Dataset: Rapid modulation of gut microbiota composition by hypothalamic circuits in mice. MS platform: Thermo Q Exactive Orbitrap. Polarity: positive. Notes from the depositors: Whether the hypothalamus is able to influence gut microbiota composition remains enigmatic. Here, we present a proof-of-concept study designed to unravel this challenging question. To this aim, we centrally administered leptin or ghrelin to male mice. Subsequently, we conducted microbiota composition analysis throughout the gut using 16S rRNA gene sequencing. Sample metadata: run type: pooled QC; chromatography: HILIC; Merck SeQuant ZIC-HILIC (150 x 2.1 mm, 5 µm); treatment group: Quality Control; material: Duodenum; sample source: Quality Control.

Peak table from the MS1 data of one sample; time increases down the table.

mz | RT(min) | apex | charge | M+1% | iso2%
239.1023 | 11.21 | 6.2e5 | - | - | -
160.0756 | 11.21 | 4.0e5 | - | - | -
124.0725 | 11.21 | 3.8e5 | - | - | -
72.0546 | 11.21 | 3.0e5 | - | - | -
107.0654 | 11.21 | 2.7e5 | - | - | -
78.0672 | 11.21 | 2.1e5 | - | - | -
185.1283 | 11.21 | 2.0e5 | - | - | -
183.1128 | 11.21 | 1.5e5 | - | - | -
158.1175 | 11.21 | 1.5e5 | - | - | -
243.1698 | 11.21 | 1.5e5 | - | - | -
199.1077 | 11.21 | 1.5e5 | - | - | -
141.1023 | 11.21 | 1.3e5 | - | - | -
146.0599 | 11.21 | 1.3e5 | - | - | -
374.2024 | 11.21 | 1.3e5 | - | - | -
169.0971 | 11.21 | 8.3e4 | - | - | -
83.0513 | 11.21 | 7.4e4 | - | - | -
227.1389 | 11.21 | 7.3e4 | - | - | -
408.3104 | 11.21 | 5.9e4 | - | - | -
90.0320 | 11.26 | 1.1e6 | - | - | -
87.0786 | 11.26 | 9.3e5 | - | - | -
177.1021 | 11.26 | 7.0e5 | - | - | -
120.0676 | 11.26 | 6.6e5 | - | - | -
285.1276 | 11.26 | 6.4e5 | - | - | -
303.1659 | 11.26 | 1.9e5 | - | - | -
112.0887 | 11.26 | 1.8e5 | - | - | -
160.0967 | 11.26 | 1.8e5 | - | - | -
106.0524 | 11.26 | 1.3e5 | - | - | -
132.0864 | 11.31 | 1.4e6 | - | - | -
115.0695 | 11.31 | 9.5e5 | - | - | -
83.0579 | 11.31 | 5.1e5 | - | - | -
132.0589 | 11.31 | 4.7e5 | - | - | -
115.0503 | 11.31 | 4.6e5 | - | - | -
132.0917 | 11.31 | 4.1e5 | - | - | -
112.0505 | 11.31 | 1.4e5 | - | - | -
130.1088 | 11.31 | 1.2e5 | - | - | -
132.0353 | 11.37 | 1.3e6 | - | - | -
81.0463 | 11.37 | 3.2e5 | - | - | -
407.2285 | 11.37 | 3.1e5 | - | - | -
245.1353 | 11.37 | 2.9e5 | - | - | -
232.1288 | 11.37 | 2.0e5 | - | - | -
204.1341 | 11.37 | 1.7e5 | - | - | -
176.0405 | 11.37 | 1.3e5 | - | - | -
76.0393 | 11.42 | 5.4e5 | - | - | -
112.0228 | 11.42 | 5.4e5 | - | - | -
205.1182 | 11.42 | 4.9e5 | - | - | -
70.0652 | 11.42 | 3.0e5 | - | - | -
156.9637 | 11.42 | 2.0e5 | - | - | -
75.0571 | 11.42 | 1.7e5 | - | - | -
205.0970 | 11.42 | 1.1e5 | - | - | -
192.1018 | 11.42 | 1.1e5 | - | - | -
112.0757 | 11.42 | 7.6e4 | - | - | -
132.0658 | 11.47 | 8.9e5 | - | - | -
122.0634 | 11.47 | 8.2e5 | - | - | -
92.0164 | 11.47 | 3.3e5 | - | - | -
97.0397 | 11.47 | 5.4e4 | - | - | -
86.0236 | 11.47 | 5.3e4 | - | - | -
133.1052 | 11.52 | 1.3e6 | - | - | -
243.1826 | 11.52 | 1.1e6 | 2 | 25 | -
124.1001 | 11.52 | 8.5e5 | - | - | -
84.0444 | 11.52 | 6.4e5 | - | - | -
485.3583 | 11.52 | 3.7e5 | - | - | -
227.1249 | 11.52 | 3.4e5 | - | - | -
188.1281 | 11.52 | 2.7e5 | - | - | -
262.1395 | 11.52 | 1.1e5 | - | - | -
118.0647 | 11.52 | 1.1e5 | - | - | -
214.0062 | 11.58 | 1.3e6 | - | - | -
122.0713 | 11.58 | 7.7e5 | - | - | -
114.0620 | 11.58 | 3.8e5 | - | - | -
129.0658 | 11.58 | 3.1e5 | - | - | -
175.1106 | 11.58 | 5.4e4 | - | - | -
105.1103 | 11.58 | 3.9e4 | - | - | -
442.0241 | 11.63 | 1.4e6 | - | - | -
510.0118 | 11.63 | 8.1e5 | - | - | -
105.0387 | 11.63 | 8.1e5 | - | - | -
577.9991 | 11.63 | 5.9e5 | - | - | -
144.0477 | 11.63 | 3.0e5 | - | - | -
105.0130 | 11.63 | 2.8e5 | - | - | -
90.9993 | 11.63 | 1.7e5 | - | - | -
216.9227 | 11.63 | 1.6e5 | - | - | -
173.0433 | 11.63 | 1.2e5 | - | - | -
178.9927 | 11.63 | 9.2e4 | - | - | -
133.0988 | 11.63 | 7.3e4 | - | - | -
90.9711 | 11.63 | 6.8e4 | - | - | -
224.9510 | 11.63 | 6.5e4 | - | - | -
240.9669 | 11.69 | 1.4e6 | - | - | -
308.9542 | 11.69 | 1.4e6 | - | - | -
199.9906 | 11.69 | 1.1e6 | - | - | -
106.0394 | 11.69 | 9.4e5 | - | - | -
91.9799 | 11.69 | 8.1e5 | - | - | -
65.0130 | 11.69 | 6.4e5 | - | - | -
134.0188 | 11.69 | 5.8e5 | - | - | -
433.0923 | 11.69 | 4.4e5 | - | - | -
92.9809 | 11.69 | 3.2e5 | - | - | -
82.0264 | 11.69 | 2.5e5 | - | - | -
370.0521 | 11.69 | 2.4e5 | - | - | -
90.9534 | 11.69 | 2.1e5 | - | - | -
392.0338 | 11.69 | 2.1e5 | - | - | -
90.9723 | 11.69 | 1.8e5 | - | - | -
146.1652 | 11.69 | 1.7e5 | - | - | -
204.0356 | 11.69 | 1.7e5 | - | - | -
460.0218 | 11.69 | 1.3e5 | - | - | -
135.0028 | 11.69 | 1.1e5 | - | - | -
114.0588 | 11.69 | 7.9e4 | - | - | -
122.0579 | 11.69 | 6.9e4 | - | - | -
242.9254 | 11.69 | 4.9e4 | - | - | -
183.0845 | 11.69 | 4.2e4 | - | - | -
90.9736 | 11.74 | 5.3e5 | - | - | -
83.0579 | 11.74 | 5.0e5 | - | - | -
114.0996 | 11.74 | 1.1e5 | - | - | -
80.9479 | 11.74 | 8.1e4 | - | - | -
231.1702 | 11.79 | 1.4e6 | - | - | -
230.0957 | 11.79 | 7.1e5 | - | - | -
105.0465 | 11.79 | 3.4e5 | - | - | -
252.0775 | 11.79 | 3.4e5 | - | - | -
105.0740 | 11.79 | 7.7e4 | - | - | -
175.9542 | 11.79 | 7.2e4 | - | - | -
132.1129 | 11.79 | 6.8e4 | - | - | -
143.1179 | 11.79 | 4.8e4 | - | - | -
327.0149 | 11.85 | 1.0e6 | - | - | -
115.0632 | 11.85 | 7.4e5 | - | - | -
169.0583 | 11.85 | 3.0e5 | - | - | -
64.0292 | 11.85 | 1.8e5 | - | - | -
114.0332 | 11.85 | 1.5e5 | - | - | -
369.0067 | 11.85 | 1.5e5 | - | - | -
171.0763 | 11.85 | 1.4e5 | - | - | -
325.0428 | 11.85 | 9.8e4 | - | - | -
180.1018 | 11.85 | 8.6e4 | - | - | -
158.1174 | 11.85 | 8.3e4 | - | - | -
408.3104 | 11.85 | 7.4e4 | - | - | -
155.1178 | 11.85 | 5.2e4 | - | - | -
349.0733 | 11.85 | 5.2e4 | - | - | -
136.0427 | 11.85 | 4.8e4 | - | - | -
103.0542 | 11.85 | 4.8e4 | - | - | -
126.1277 | 11.85 | 4.5e4 | - | - | -
103.0947 | 11.85 | 3.4e4 | - | - | -
217.1046 | 11.90 | 1.1e5 | - | - | -
354.3363 | 11.90 | 9.6e4 | - | - | -
165.1022 | 11.90 | 5.3e4 | - | - | -
130.1590 | 11.95 | 1.1e6 | - | - | -
117.0658 | 11.95 | 1.0e6 | - | - | -
76.0416 | 11.95 | 2.6e5 | - | - | -
76.0369 | 11.95 | 2.3e5 | - | - | -
173.0784 | 11.95 | 2.0e5 | - | - | -
236.1491 | 11.95 | 1.8e5 | - | - | -
77.0364 | 11.95 | 1.7e5 | - | - | -
76.0216 | 11.95 | 1.2e5 | - | - | -
217.1545 | 11.95 | 1.0e5 | - | - | -
140.0682 | 11.95 | 9.4e4 | - | - | -
190.1073 | 11.95 | 9.2e4 | - | - | -
160.1332 | 11.95 | 7.5e4 | - | - | -
172.1330 | 11.95 | 7.2e4 | - | - | -
333.1763 | 11.95 | 6.6e4 | - | - | -
357.3551 | 11.95 | 6.6e4 | - | - | -
168.0765 | 11.95 | 5.9e4 | - | - | -
76.0427 | 11.95 | 5.8e4 | - | - | -
81.0336 | 11.95 | 5.2e4 | - | - | -
158.1539 | 11.95 | 4.8e4 | - | - | -
109.0717 | 11.95 | 4.6e4 | - | - | -
199.1077 | 11.95 | 4.5e4 | - | - | -
177.0245 | 12.01 | 1.2e6 | - | - | -
150.0137 | 12.01 | 1.1e6 | - | - | -
191.1025 | 12.01 | 4.6e5 | - | - | -
348.0700 | 12.01 | 4.5e5 | - | - | -
166.0532 | 12.01 | 3.6e5 | - | - | -
360.1872 | 12.01 | 9.8e4 | - | - | -
172.0966 | 12.01 | 3.1e4 | - | - | -
79.9897 | 12.06 | 9.7e5 | - | - | -
203.1025 | 12.06 | 3.7e5 | - | - | -
116.0341 | 12.06 | 1.9e5 | - | - | -
87.0553 | 12.06 | 1.6e5 | - | - | -
152.0220 | 12.06 | 1.4e5 | - | - | -
347.1921 | 12.06 | 8.0e4 | - | - | -
195.0027 | 12.06 | 7.0e4 | - | - | -
76.0568 | 12.06 | 6.7e4 | - | - | -
387.2960 | 12.06 | 6.6e4 | - | - | -
190.1185 | 12.06 | 5.1e4 | - | - | -
204.1231 | 12.06 | 4.9e4 | - | - | -
126.0218 | 12.06 | 4.6e4 | - | - | -
150.0760 | 12.11 | 6.7e5 | - | - | -
148.0426 | 12.11 | 4.9e5 | - | - | -
139.0552 | 12.11 | 3.9e5 | - | - | -
88.1120 | 12.11 | 3.8e5 | - | - | -
162.0583 | 12.11 | 2.9e5 | - | - | -
173.0209 | 12.11 | 2.7e5 | - | - | -
102.0662 | 12.11 | 2.2e5 | - | - | -
367.1431 | 12.11 | 2.0e5 | - | - | -
216.9847 | 12.11 | 1.5e5 | - | - | -
114.0983 | 12.11 | 1.4e5 | - | - | -
122.0271 | 12.11 | 1.1e5 | - | - | -
512.2584 | 12.11 | 7.8e4 | - | - | -
156.1382 | 12.11 | 7.2e4 | - | - | -
81.0642 | 12.11 | 6.4e4 | - | - | -
348.3100 | 12.11 | 5.5e4 | - | - | -
118.0818 | 12.11 | 5.4e4 | - | - | -
341.1814 | 12.11 | 5.3e4 | - | - | -
115.0502 | 12.11 | 5.1e4 | - | - | -
154.0861 | 12.11 | 5.0e4 | - | - | -
152.1070 | 12.11 | 4.5e4 | - | - | -
116.0665 | 12.11 | 4.4e4 | - | - | -
300.2012 | 12.11 | 4.2e4 | - | - | -
